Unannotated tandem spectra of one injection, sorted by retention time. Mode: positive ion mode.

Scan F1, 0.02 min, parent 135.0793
**very strong (>50%)** 93.0453,94.0531,135.0792
**medium (5-20%)** 84.0325
**weak (<5%)** 68.0377,81.0454,83.0246,95.0609,107.0495,109.0400

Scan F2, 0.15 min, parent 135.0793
**very strong (>50%)** 93.0453,94.0531,135.0792
**medium (5-20%)** 84.0325
**weak (<5%)** 68.0375,83.0247,95.0611,109.0401

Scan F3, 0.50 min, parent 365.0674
**very strong (>50%)** 203.0528,365.0658
**strong (20-50%)** 185.0421
**medium (5-20%)** 85.0292,91.9689,167.0703,168.0650
**weak (<5%)** 70.0292

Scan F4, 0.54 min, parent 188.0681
**very strong (>50%)** 188.0680
**medium (5-20%)** 84.0447,142.1223,170.0799

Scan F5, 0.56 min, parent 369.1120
**very strong (>50%)** 56.9656,222.0432,240.0539,369.1119
**strong (20-50%)** 178.0536,196.0641
**medium (5-20%)** 120.0808,176.0386,177.0542,183.0326,194.0488,201.0429,204.0333,240.0297
**weak (<5%)** 83.9764,91.9628,166.0858,351.0995

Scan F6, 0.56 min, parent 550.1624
**very strong (>50%)** 176.0153,385.0834
**strong (20-50%)** 120.0807,222.0209,238.0156
**medium (5-20%)** 91.9690,164.9994,166.0864,180.0865,192.0100,220.0051,321.0680,339.0783,367.0734,382.0580,407.0654
**weak (<5%)** 148.9688,162.9867

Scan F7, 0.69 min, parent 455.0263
**very strong (>50%)** 163.0389
**strong (20-50%)** 252.9792,409.0205
**medium (5-20%)** 135.0439,145.0285,164.0424,234.9691,276.9777,302.9939,330.9903
**weak (<5%)** 89.0390,117.0336,326.9956,354.9932,363.0147,372.9996,384.0561,391.0085

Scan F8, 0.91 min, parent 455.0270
**very strong (>50%)** 163.0390
**strong (20-50%)** 252.9792,409.0214
**medium (5-20%)** 135.0441,145.0281,234.9691,330.9904
**weak (<5%)** 117.0337,144.0809,164.0425,276.9778,302.9945,317.0842,319.0810,326.9939,335.0955,337.0926,363.0130

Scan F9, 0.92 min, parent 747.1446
**very strong (>50%)** 163.0390,747.1434
**strong (20-50%)** 237.0069,255.0173,273.0280,393.0490,411.0595,429.0706
**medium (5-20%)** 135.0438,143.0019,145.0284,161.0117,187.0282,189.0072,231.0172,323.0450,375.0393,729.1298

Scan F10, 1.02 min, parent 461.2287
**very strong (>50%)** 145.0284,177.0546
**strong (20-50%)** 461.2300
**medium (5-20%)** 91.9629
**weak (<5%)** 117.0333,119.0498,137.0594,179.0712,263.1221,337.1042

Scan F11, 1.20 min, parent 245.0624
**very strong (>50%)** 86.0969,177.0544
**strong (20-50%)** 145.0281
**medium (5-20%)** 56.9656,117.0335,143.0013,161.0120,178.0569,185.0123,187.0273,203.0229,231.0168
**weak (<5%)** 69.0213,126.0650,213.0063,228.1023

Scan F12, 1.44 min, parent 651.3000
**very strong (>50%)** 651.2991
**strong (20-50%)** 329.1470
**medium (5-20%)** 122.0579,369.1426,499.2509
**weak (<5%)** 55.9786,76.9611,93.9593,108.0422,118.8605,180.0875,327.1338,367.9635,587.4200,592.1308

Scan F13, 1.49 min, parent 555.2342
**very strong (>50%)** 555.2383
**medium (5-20%)** 80.1035,118.9476,234.0859,243.0236,274.9237,307.8196,316.7704,327.6833,537.2208

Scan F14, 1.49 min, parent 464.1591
**very strong (>50%)** 131.0494,163.0755
**medium (5-20%)** 103.0547

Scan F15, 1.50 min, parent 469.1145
**very strong (>50%)** 131.0494,307.0453,469.1143
**strong (20-50%)** 140.0684,185.0576
**medium (5-20%)** 103.0550,144.9929,163.0758,185.0421
**weak (<5%)** 74.0971,83.8697,212.0728

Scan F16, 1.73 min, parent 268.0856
**very strong (>50%)** 227.0589,245.0693,263.0800
**medium (5-20%)** 68.0447,81.0710,171.0329,189.0431,209.0702

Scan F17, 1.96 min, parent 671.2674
**very strong (>50%)** 189.0521,671.2659
**strong (20-50%)** 444.1731
**medium (5-20%)** 190.0600,429.1508
**weak (<5%)** 69.0761,93.0925,175.8021,273.8451,418.0228

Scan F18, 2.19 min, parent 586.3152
**very strong (>50%)** 398.3407,560.3931
**medium (5-20%)** 91.9626,98.0967,144.9582,161.9615,162.9691,183.9819,199.9768,215.9716,217.9874,287.9920,346.0330,362.0268,399.3444,561.3981
**weak (<5%)** 187.9747,328.0196

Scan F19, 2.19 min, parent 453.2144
**very strong (>50%)** 398.3412
**medium (5-20%)** 98.0967,144.9579,161.9607,162.9686,199.9769,211.9765,217.9873,271.9986,287.9929,380.3282,396.3255,399.3465
**weak (<5%)** 55.9352,175.9773,187.9766,215.9709,235.9977

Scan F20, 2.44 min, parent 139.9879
**very strong (>50%)** 74.0972
**strong (20-50%)** 116.9721
**medium (5-20%)** 56.9656,114.0892
**weak (<5%)** 54.9473,57.9356,80.9955,88.0628,97.8792,98.9619,98.9846,111.9682

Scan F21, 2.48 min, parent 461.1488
**very strong (>50%)** 415.1430,461.1488
**strong (20-50%)** 341.1064
**medium (5-20%)** 67.8811,71.0420,112.9913,131.0012,149.0125,225.0438,344.0283

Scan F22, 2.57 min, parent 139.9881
**very strong (>50%)** 74.0972
**strong (20-50%)** 116.9721
**medium (5-20%)** 56.9657,57.9357,114.0892
**weak (<5%)** 82.0633,98.9847,111.9685,112.0759,122.0602,129.9791,139.9878

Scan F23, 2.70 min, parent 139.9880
**very strong (>50%)** 74.0973
**strong (20-50%)** 116.9723
**medium (5-20%)** 56.9657,114.0894
**weak (<5%)** 57.9358,80.9956,98.9850,111.9687,122.0600,129.9796,138.0553

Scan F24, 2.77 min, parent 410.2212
**very strong (>50%)** 369.1939,387.2051
**strong (20-50%)** 229.0746,247.0849,333.1758,351.1837
**medium (5-20%)** 128.0531,269.1062,407.8672
**weak (<5%)** 55.0861,113.8636,131.0872,139.8744,213.0793,258.7148

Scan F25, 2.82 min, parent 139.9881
**very strong (>50%)** 74.0972
**strong (20-50%)** 116.9722
**medium (5-20%)** 114.0893
**weak (<5%)** 56.9657,57.9357,70.0659,80.9952,98.9848,111.9688,129.9797

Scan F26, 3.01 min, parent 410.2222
**very strong (>50%)** 229.0746,387.2055
**strong (20-50%)** 247.0852,351.1833,369.1946
**medium (5-20%)** 257.0695,258.0778,276.0886,333.1730
**weak (<5%)** 56.9655,58.0052,63.8848,199.0639,217.0745,239.0582

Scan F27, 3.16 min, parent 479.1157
**very strong (>50%)** 479.1154
**strong (20-50%)** 397.1330
**medium (5-20%)** 225.0428,341.1058,367.1225,433.1111,443.1382
**weak (<5%)** 54.0062,74.9064,121.1298,149.0122,280.8426

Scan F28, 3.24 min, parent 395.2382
**very strong (>50%)** 395.2374
**strong (20-50%)** 335.2170
**medium (5-20%)** 135.0800,209.1158,210.1191
**weak (<5%)** 90.0412,98.0756,136.0828,190.9635,269.1893,328.9539

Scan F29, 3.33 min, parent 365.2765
**very strong (>50%)** 365.2762
**strong (20-50%)** 126.0525,240.2309,262.2126,307.2713
**weak (<5%)** 98.9010,104.9600,223.0849

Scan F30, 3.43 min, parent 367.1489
**very strong (>50%)** 367.1478
**weak (<5%)** 90.9768,303.8849,315.8840,343.8796

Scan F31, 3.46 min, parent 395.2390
**very strong (>50%)** 395.2370
**strong (20-50%)** 195.0981,335.2161
**medium (5-20%)** 91.9682,108.1449,121.8698,126.1690,135.0797,136.0833,209.1166,210.1186,218.9776
**weak (<5%)** 285.6880

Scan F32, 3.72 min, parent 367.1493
**very strong (>50%)** 367.1490
**weak (<5%)** 211.8181,242.9364,285.8761,331.1723,343.8815

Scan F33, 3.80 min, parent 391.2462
**very strong (>50%)** 149.0238,391.2464
**medium (5-20%)** 67.9325,71.0865,108.8596,211.1351,230.8301,267.1630

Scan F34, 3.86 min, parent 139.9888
**very strong (>50%)** 74.0975
**strong (20-50%)** 116.9727
**medium (5-20%)** 56.9660,57.9359,114.0899
**weak (<5%)** 85.8746,98.9851,122.0599,139.9881

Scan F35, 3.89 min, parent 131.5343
**very strong (>50%)** 88.0052,97.0105
**strong (20-50%)** 86.0975,115.9649
**medium (5-20%)** 106.0156,116.9728,122.0203
**weak (<5%)** 56.9660,60.0455,62.9302,69.0711,78.9998,87.0051,99.0042,100.0154,111.0209,121.9667,125.9619

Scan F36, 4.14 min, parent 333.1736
**very strong (>50%)** 333.1722
**strong (20-50%)** 315.1627
**medium (5-20%)** 56.9657,146.9963
**weak (<5%)** 84.9603,128.9857,161.0110,191.0390,203.0588,248.1589,331.1560

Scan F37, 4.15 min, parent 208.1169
**very strong (>50%)** 84.9602
**strong (20-50%)** 143.9967
**medium (5-20%)** 102.9706,120.9808,125.9863,162.0072
**weak (<5%)** 56.9656,138.9913,167.0121

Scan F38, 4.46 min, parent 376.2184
**very strong (>50%)** 335.1910
**strong (20-50%)** 317.1811,353.1988
**medium (5-20%)** 68.8854,73.0515,255.8734,376.2212

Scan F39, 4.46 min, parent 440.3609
**very strong (>50%)** 89.0609,423.3338
**strong (20-50%)** 71.0869,85.1025,133.0868
**medium (5-20%)** 57.0710,107.0718,112.0098,177.1134,283.1762,440.3596

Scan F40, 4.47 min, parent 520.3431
**very strong (>50%)** 104.1080,184.0745,520.3429
**strong (20-50%)** 86.0976
**medium (5-20%)** 60.0820,125.0008,502.3309
**weak (<5%)** 67.0554,69.0711,71.0741,81.0710,91.9636,95.0863,98.9851,337.2760

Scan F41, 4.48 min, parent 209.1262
**very strong (>50%)** 84.9610
**strong (20-50%)** 67.0556,81.0710,95.0868,102.9714,135.0814,143.9980
**medium (5-20%)** 56.9661,85.9644,107.0505,107.0867,117.9607,120.9817,145.0009,162.0085,163.0126
**weak (<5%)** 149.1332,185.9987

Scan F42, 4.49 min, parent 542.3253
**very strong (>50%)** 104.1081,542.3254
**strong (20-50%)** 86.0977,146.9828,483.2515
**medium (5-20%)** 337.2752
**weak (<5%)** 60.0821,67.0555,69.0709,71.0743,79.0552,81.0712,83.0867,95.0867,109.1024,119.0868,148.1083,359.2557

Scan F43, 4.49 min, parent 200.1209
**very strong (>50%)** 128.9518,146.9624
**strong (20-50%)** 55.9357,81.0712,135.9464,151.0709,153.9570,158.9625,176.9730
**medium (5-20%)** 67.0555,88.9698,90.9488,95.0869,107.9519,114.9728,125.9619,142.0655,158.0788

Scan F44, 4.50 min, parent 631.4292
**very strong (>50%)** 335.1915
**strong (20-50%)** 317.1808,353.2016
**medium (5-20%)** 595.4072,613.4160
**weak (<5%)** 56.9660,59.9044,132.0501,226.0561,333.1768,449.2428,461.8558

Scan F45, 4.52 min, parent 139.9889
**very strong (>50%)** 74.0977,116.9730
**medium (5-20%)** 56.9659,57.9361,98.0722,114.0899
**weak (<5%)** 64.9455,68.0819,91.9696,98.9622,98.9855,122.0720

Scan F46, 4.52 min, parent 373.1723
**very strong (>50%)** 332.1459
**medium (5-20%)** 55.9356,61.9069,72.9382,75.8800,131.9879,165.9728,183.9825,200.0289,214.7660,222.0387,258.7377

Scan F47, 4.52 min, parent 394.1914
**very strong (>50%)** 209.1186,335.1534
**strong (20-50%)** 135.0814,174.9915,189.0071,335.1916
**medium (5-20%)** 89.0609,131.0013,140.9856,155.0009,157.0167,167.0013,169.0165,177.0230,185.0112,195.1239,203.0229,317.1824

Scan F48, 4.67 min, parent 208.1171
**very strong (>50%)** 84.9604
**strong (20-50%)** 102.9707,143.9968
**medium (5-20%)** 120.9811,125.9864,162.0074
**weak (<5%)** 56.9656,138.9914,150.0620,167.0129

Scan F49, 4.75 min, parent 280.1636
**very strong (>50%)** 149.0239,150.0274
**strong (20-50%)** 57.0711
**medium (5-20%)** 58.0743
**weak (<5%)** 64.9796,81.0708

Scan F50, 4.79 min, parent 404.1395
**very strong (>50%)** 253.0756,297.0659,381.1242
**strong (20-50%)** 271.0862,363.1117
**medium (5-20%)** 56.9657,84.9606,149.0484,167.0604,197.0130,209.2108,215.0241,279.0547,289.2804,315.0764

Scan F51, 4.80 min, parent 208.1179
**very strong (>50%)** 84.9607
**strong (20-50%)** 102.9711,143.9974
**medium (5-20%)** 120.9815,125.9869,162.0079
**weak (<5%)** 56.9659,138.9920,150.0623,167.0133

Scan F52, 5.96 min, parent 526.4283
**very strong (>50%)** 89.0598,327.1993
**strong (20-50%)** 133.0853
**medium (5-20%)** 177.1113,526.4288
**weak (<5%)** 57.0704,71.0861,73.0651,87.0441,91.9689,107.0702,131.0696,221.1363,239.1465,283.1732,447.3492,509.3999

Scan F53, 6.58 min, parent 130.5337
**very strong (>50%)** 87.0048
**strong (20-50%)** 96.0100,113.9641
**weak (<5%)** 59.0614,72.0817,72.9380,77.9995,84.0452,84.0815,85.0076,90.9480,100.0762,105.0151,108.9589,112.9675

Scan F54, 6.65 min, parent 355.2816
**very strong (>50%)** 355.2817
**medium (5-20%)** 218.8680,308.9007,331.9152
**weak (<5%)** 50.9811,103.0758,276.8752,315.3172

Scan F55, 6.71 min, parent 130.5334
**very strong (>50%)** 87.0047
**strong (20-50%)** 113.9640
**medium (5-20%)** 96.0098
**weak (<5%)** 57.0708,59.0613,72.0815,72.9379,74.0973,77.9993,84.0451,86.0608,90.9485,100.0762,108.9587,110.0205

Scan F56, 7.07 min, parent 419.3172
**very strong (>50%)** 71.0866,149.0241
**strong (20-50%)** 57.0710,85.1022
**medium (5-20%)** 127.1487,138.8502,349.7761,351.8782,358.2556

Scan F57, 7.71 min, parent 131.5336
**very strong (>50%)** 88.0048,97.0100
**strong (20-50%)** 115.9643
**medium (5-20%)** 62.9299,91.0296,106.0151,116.9722,121.9663
**weak (<5%)** 57.9356,78.9993,85.0766,86.0970,89.9406,100.0147,105.0450,107.9509,111.0204

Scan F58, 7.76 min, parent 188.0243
**very strong (>50%)** 165.0081
**strong (20-50%)** 106.0529,123.9818,147.0789
**medium (5-20%)** 62.9298,65.0268,106.0411,107.0606,121.9663,123.9644,146.9977,147.0665,165.0771,175.0048
**weak (<5%)** 64.9280,120.0558,122.0712,161.0820

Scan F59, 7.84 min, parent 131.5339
**very strong (>50%)** 88.0050,97.0102
**strong (20-50%)** 91.0299,115.9646
**medium (5-20%)** 62.9300,106.0154,116.9725,121.9666
**weak (<5%)** 57.9358,78.9994,85.0769,86.0973,89.9407,100.0151,107.9512,111.0208

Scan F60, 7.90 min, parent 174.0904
**very strong (>50%)** 92.0377,133.0638,174.0904
**medium (5-20%)** 65.0270,106.0533,147.0795
**weak (<5%)** 52.0191,68.0377,71.9493,77.0257,107.0485,111.0559,120.0574,132.0557,132.0812,134.0715,141.0704,165.0072

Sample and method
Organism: Solanum tuberosum
Acquired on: Orbitrap
Run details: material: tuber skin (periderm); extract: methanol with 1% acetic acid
